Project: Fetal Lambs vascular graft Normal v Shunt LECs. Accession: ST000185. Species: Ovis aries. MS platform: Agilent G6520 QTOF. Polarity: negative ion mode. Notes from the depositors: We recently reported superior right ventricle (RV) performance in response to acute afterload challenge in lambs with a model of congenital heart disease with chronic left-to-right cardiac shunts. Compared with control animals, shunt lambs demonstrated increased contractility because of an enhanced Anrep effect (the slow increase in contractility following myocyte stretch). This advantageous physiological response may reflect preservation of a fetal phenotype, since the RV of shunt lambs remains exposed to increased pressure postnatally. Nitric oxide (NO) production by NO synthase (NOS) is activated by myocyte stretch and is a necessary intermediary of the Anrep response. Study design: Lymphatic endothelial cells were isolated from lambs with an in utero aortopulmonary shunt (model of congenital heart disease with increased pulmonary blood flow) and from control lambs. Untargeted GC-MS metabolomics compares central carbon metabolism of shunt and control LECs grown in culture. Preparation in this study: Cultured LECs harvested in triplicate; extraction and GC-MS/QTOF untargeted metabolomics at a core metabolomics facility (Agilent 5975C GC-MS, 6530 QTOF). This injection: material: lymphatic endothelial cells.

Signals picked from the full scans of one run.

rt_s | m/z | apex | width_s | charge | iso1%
1960 | 325.184 | 2.2e3 | 110 | - | -
1968 | 235.002 | 3.6e3 | 12 | - | -
1969 | 235.034 | 2.7e3 | 9 | - | -
1981 | 193.036 | 2.0e3 | 17 | - | -
1995 | 249.012 | 8.7e3 | 54 | - | -
2001 | 282.251 | 2.0e3 | 170 | - | -
2014 | 235.011 | 3.9e3 | 22 | - | -
2017 | 193.032 | 1.9e3 | 14 | - | -
2025 | 249.012 | 7.7e3 | 19 | - | -
2029 | 233.045 | 1.9e3 | 121 | - | -
2037 | 325.188 | 1.9e3 | 8 | 1 | 26
2047 | 249.011 | 7.9e3 | 18 | - | -
2047 | 235.009 | 4.3e3 | 27 | - | -
2048 | 325.183 | 1.9e3 | 25 | - | -
2050 | 227.199 | 1.9e3 | 10 | - | -
2062 | 193.031 | 1.9e3 | 12 | - | -
2063 | 192.993 | 2.7e3 | 146 | - | -
2069 | 249.013 | 7.9e3 | 17 | - | -
2071 | 235.011 | 3.8e3 | 19 | - | -
2092 | 235.008 | 4.1e3 | 16 | - | -
